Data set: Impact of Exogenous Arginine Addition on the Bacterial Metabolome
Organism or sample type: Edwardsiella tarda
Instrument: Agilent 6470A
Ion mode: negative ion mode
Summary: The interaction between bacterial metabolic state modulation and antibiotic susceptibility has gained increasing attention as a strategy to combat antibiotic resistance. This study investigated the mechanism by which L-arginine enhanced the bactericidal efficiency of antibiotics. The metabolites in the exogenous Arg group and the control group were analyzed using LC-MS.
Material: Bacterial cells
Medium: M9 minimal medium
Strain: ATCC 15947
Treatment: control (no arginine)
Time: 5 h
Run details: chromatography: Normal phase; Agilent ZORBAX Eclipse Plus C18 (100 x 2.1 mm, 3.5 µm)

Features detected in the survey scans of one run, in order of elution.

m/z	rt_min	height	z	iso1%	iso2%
549.1517	8.81	1.6e6	-	-	-
899.4666	8.81	9.6e5	-	-	-
117.9349	8.81	9.5e5	-	-	-
937.4649	8.81	8.2e5	-	-	-
102.9305	8.81	7.0e5	-	-	-
117.9235	8.81	6.8e5	-	-	-
395.0878	8.82	4.9e6	-	-	-
117.9272	8.82	4.1e6	-	-	-
881.4173	8.82	3.0e6	-	-	-
449.1895	8.82	1.6e6	-	-	-
615.3400	8.82	1.4e6	-	-	-
949.4065	8.82	1.4e6	-	-	-
209.1902	8.82	7.3e5	-	-	-
461.2736	8.83	1.9e6	-	-	-
133.9221	8.83	1.7e6	-	-	-
115.8016	8.83	1.3e6	-	-	-
450.2791	8.84	4.3e6	-	-	-
441.2507	8.84	1.9e6	-	-	-
396.0684	8.84	1.6e6	-	-	-
593.1641	8.84	1.5e6	-	-	-
394.9322	8.84	1.5e6	-	-	-
397.5646	8.84	1.1e6	-	-	-
735.1588	8.84	1.0e6	-	-	-
397.3714	8.84	9.8e5	-	-	-
115.8041	8.84	7.4e5	-	-	-
476.2763	8.84	6.0e6	1	30	-
585.3297	8.84	4.5e6	1	31	-
480.1954	8.84	3.1e6	-	-	-
453.1793	8.84	2.7e6	-	-	-
113.9247	8.84	2.6e6	-	-	-
479.2583	8.84	2.1e6	-	-	-
882.4208	8.84	1.4e6	-	-	-
633.2008	8.85	3.2e6	1	34	-
396.0847	8.85	2.4e6	-	-	-
667.1698	8.85	2.1e6	1	29	-
622.3114	8.85	2.1e6	-	-	-
227.1412	8.85	2.0e6	-	-	-
525.1767	8.85	1.6e6	-	-	-
811.4976	8.85	1.3e6	-	-	-
423.2142	8.85	1.2e6	-	-	-
649.2758	8.85	1.1e6	-	-	-
1231.6418	8.85	6.8e5	-	-	-
226.1808	8.86	1.1e6	-	-	-
224.7900	8.86	7.4e5	-	-	-
1022.5585	8.87	3.0e6	1	50	16
393.8751	8.87	1.8e6	-	-	-
395.7326	8.87	1.7e6	-	-	-
101.8046	8.87	1.1e6	-	-	-
228.2284	8.87	9.4e5	-	-	-
446.9058	8.87	8.7e5	-	-	-
160.9754	8.87	7.5e5	-	-	-
605.2843	8.88	4.9e6	1	37	-
475.2063	8.88	2.4e6	-	-	-
156.5827	8.88	1.5e6	-	-	-
595.2993	8.88	1.5e6	-	-	-
466.2160	8.88	1.1e6	-	-	-
514.8910	8.88	8.3e5	-	-	-
227.1778	8.88	7.8e5	-	-	-
156.5867	8.88	6.7e5	-	-	-
558.2811	8.89	3.0e6	1	41	-
512.2887	8.89	1.7e6	-	-	-
505.2797	8.89	1.6e6	-	-	-
588.8973	8.89	1.4e6	-	-	-
1044.5428	8.89	1.1e6	1	58	-
626.6214	8.89	7.6e5	-	-	-
130.9703	8.89	6.5e5	-	-	-
174.9548	8.91	5.8e6	-	-	-
694.3183	8.91	4.5e6	1	25	-
492.2336	8.91	1.6e6	-	-	-
310.9305	8.91	1.6e6	-	-	-
115.9213	8.91	1.4e6	-	-	-
626.2701	8.91	1.1e6	-	-	-
316.9469	8.92	6.1e6	1	9	-
180.9718	8.92	5.1e6	-	-	-
517.3043	8.92	4.1e6	1	26	-
384.9342	8.92	4.1e6	-	-	-
579.3058	8.92	2.8e6	-	-	-
158.9772	8.92	1.4e6	-	-	-
226.9651	8.92	9.0e5	-	-	-
788.3835	8.92	8.7e5	-	-	-
378.9183	8.92	1.2e6	-	-	-
144.9221	8.93	3.1e6	-	-	-
242.9426	8.93	2.1e6	-	-	-
566.3092	8.93	1.6e6	-	-	-
132.9411	8.93	1.5e6	-	-	-
198.9305	8.93	1.4e6	-	-	-
506.2482	8.94	4.5e6	1	25	-
241.2165	8.94	1.9e6	1	21	-
129.9744	8.94	1.8e6	-	-	-
109.5653	8.94	9.9e5	-	-	-
580.3264	8.95	3.6e6	1	37	-
834.4901	8.95	2.7e6	1	51	-
578.3071	8.95	1.9e6	-	-	-
609.3164	8.95	1.1e6	-	-	-
664.3087	8.95	1.0e6	-	-	-
505.7808	8.95	9.7e5	-	-	-
577.2916	8.95	7.0e5	-	-	-
592.3246	8.96	4.6e6	-	-	-
120.3169	8.96	2.8e6	-	-	-
396.3626	8.96	2.5e6	-	-	-
